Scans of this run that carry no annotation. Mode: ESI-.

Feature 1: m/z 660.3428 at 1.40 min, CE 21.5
70.2219  5 / 70.2262  3 / 265.1478  100

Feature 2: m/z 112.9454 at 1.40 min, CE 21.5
68.9942  100

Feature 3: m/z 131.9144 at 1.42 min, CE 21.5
99.9242  29 / 100.9321  6 / 115.9193  100

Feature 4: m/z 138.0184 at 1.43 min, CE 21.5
99.0839  12 / 138.0183  100

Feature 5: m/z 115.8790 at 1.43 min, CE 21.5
99.9243  100 / 115.8797  6

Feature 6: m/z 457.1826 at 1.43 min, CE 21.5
61.9868  100 / 113.0296  6 / 192.0062  7 / 260.9318  7 / 273.0307  6 / 395.1419  7 / 435.7073  8

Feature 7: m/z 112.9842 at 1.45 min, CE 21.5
68.9942  100 / 69.7246  3 / 112.9842  10

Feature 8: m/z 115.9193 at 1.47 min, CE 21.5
99.9243  10 / 115.9193  100

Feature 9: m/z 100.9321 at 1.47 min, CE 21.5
69.9823  5 / 69.9864  1 / 83.9292  1 / 100.9321  100

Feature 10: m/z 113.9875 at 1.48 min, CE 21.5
68.9942  100 / 69.9976  78 / 83.9866  4 / 97.9298  28 / 113.9874  20

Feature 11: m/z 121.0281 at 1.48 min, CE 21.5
51.0342  2 / 51.1952  2 / 52.1081  2 / 61.2387  2 / 70.8147  4 / 70.8189  8 / 72.7340  2 / 94.6698  2 / 121.0281  100

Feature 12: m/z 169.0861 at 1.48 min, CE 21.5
87.0940  4 / 125.0958  100 / 169.0860  25

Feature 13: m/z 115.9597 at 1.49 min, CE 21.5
69.6181  10 / 99.9243  100

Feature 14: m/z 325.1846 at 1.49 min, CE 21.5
126.1021  3 / 175.8642  3 / 325.1841  100

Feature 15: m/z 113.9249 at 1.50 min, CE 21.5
52.9990  1 / 68.9943  31 / 69.9976  27 / 75.9469  1 / 75.9802  1 / 97.9298  13 / 113.9249  100

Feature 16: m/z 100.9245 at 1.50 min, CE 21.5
83.9294  1 / 100.9245  100

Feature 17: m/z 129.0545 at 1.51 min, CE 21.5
84.9839  73 / 99.9242  100 / 129.0549  63

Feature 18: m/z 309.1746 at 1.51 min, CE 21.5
54.8957  2 / 56.0646  2 / 106.9672  2 / 115.0754  3 / 137.0957  5 / 155.0867  2 / 155.1068  19 / 166.9619  2 / 171.1018  16 / 178.9115  3 / 185.1171  3 / 193.1226  12 / 209.1180  7 / 265.2171  7 / 291.1968  55 / 309.1739  100

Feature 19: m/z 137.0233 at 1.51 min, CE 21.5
93.0331  17 / 137.0233  100

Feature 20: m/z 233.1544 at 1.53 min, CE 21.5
130.0462  1 / 187.0203  1 / 206.1926  1 / 233.1543  100

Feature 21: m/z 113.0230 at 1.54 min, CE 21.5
68.9942  100

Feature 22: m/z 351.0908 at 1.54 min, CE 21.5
99.9244  37 / 131.9143  100 / 284.1591  4 / 306.0516  9 / 351.0917  7

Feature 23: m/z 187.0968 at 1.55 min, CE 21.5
73.8884  1 / 97.0639  1 / 97.9299  5 / 98.9376  5 / 99.9245  7 / 113.9249  11 / 116.9274  1 / 125.0958  45 / 142.9281  3 / 143.8983  2 / 158.8918  3 / 159.8921  2 / 165.0140  2 / 169.0863  2 / 187.0968  100

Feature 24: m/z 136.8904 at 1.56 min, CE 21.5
93.0330  10 / 93.0444  4 / 136.8905  100

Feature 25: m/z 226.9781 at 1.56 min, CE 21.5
52.5880  4 / 59.4135  4 / 63.4814  5 / 68.3798  4 / 68.9943  5 / 70.1645  4 / 70.8126  9 / 70.8167  26 / 73.2294  5 / 104.3563  5 / 112.9842  100 / 143.5846  5

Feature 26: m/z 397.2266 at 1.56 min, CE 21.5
128.9475  2 / 130.1476  2 / 181.9534  2 / 209.7663  2 / 231.0695  3 / 240.2198  2 / 337.1741  5 / 366.4297  2 / 390.7520  2 / 397.2262  100

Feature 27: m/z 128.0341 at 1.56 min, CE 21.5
67.5546  8 / 69.4060  100 / 69.4101  19 / 82.4355  7 / 97.2683  10 / 99.9246  11 / 128.0341  36

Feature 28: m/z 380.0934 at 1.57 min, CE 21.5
100.9320  22 / 115.9191  45 / 116.9271  66 / 120.0685  15 / 144.9223  58 / 299.3058  15 / 334.1652  20 / 335.0966  100

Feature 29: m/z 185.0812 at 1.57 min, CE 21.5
91.9050  14 / 140.8980  22 / 141.0910  100 / 156.8934  33 / 166.1190  17 / 185.0818  78

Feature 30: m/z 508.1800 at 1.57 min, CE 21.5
68.9942  8 / 112.9842  100

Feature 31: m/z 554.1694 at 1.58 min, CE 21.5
100.9320  12 / 115.9193  26 / 158.9744  100

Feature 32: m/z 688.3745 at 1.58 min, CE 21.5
69.0044  36 / 293.1793  100

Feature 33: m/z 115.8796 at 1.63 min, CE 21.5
69.8603  30 / 99.9243  100 / 115.8792  7

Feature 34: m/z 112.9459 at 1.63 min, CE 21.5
68.9942  100

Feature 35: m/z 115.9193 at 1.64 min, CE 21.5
70.3966  1 / 99.9243  11 / 115.9193  100

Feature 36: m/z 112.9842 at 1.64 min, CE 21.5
68.9942  100 / 112.9842  10

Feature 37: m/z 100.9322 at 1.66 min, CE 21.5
83.9293  1 / 100.9321  100

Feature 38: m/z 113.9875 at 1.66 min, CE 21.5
68.9942  100 / 69.9976  82 / 71.0484  4 / 97.9299  34 / 113.9875  18

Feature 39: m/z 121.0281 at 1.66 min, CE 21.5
58.5174  2 / 65.4427  2 / 70.4592  5 / 70.4636  13 / 73.9763  2 / 121.0282  100

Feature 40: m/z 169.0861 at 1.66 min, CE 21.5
60.5900  4 / 70.3959  19 / 70.4003  17 / 94.3213  3 / 125.0959  100 / 169.0859  25

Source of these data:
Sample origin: Solanum lycopersicum
Acquired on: Thermo Q Exactive Plus Orbitrap
Study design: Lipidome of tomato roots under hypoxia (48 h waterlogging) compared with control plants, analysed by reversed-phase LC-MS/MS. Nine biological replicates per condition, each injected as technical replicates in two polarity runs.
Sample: strain: Moneymaker; treatment: hypoxia (48 h waterlogging); extract: isopropanol/chloroform/methanol lipid extraction; method: C30 reversed phase, negative mode; material: roots
Data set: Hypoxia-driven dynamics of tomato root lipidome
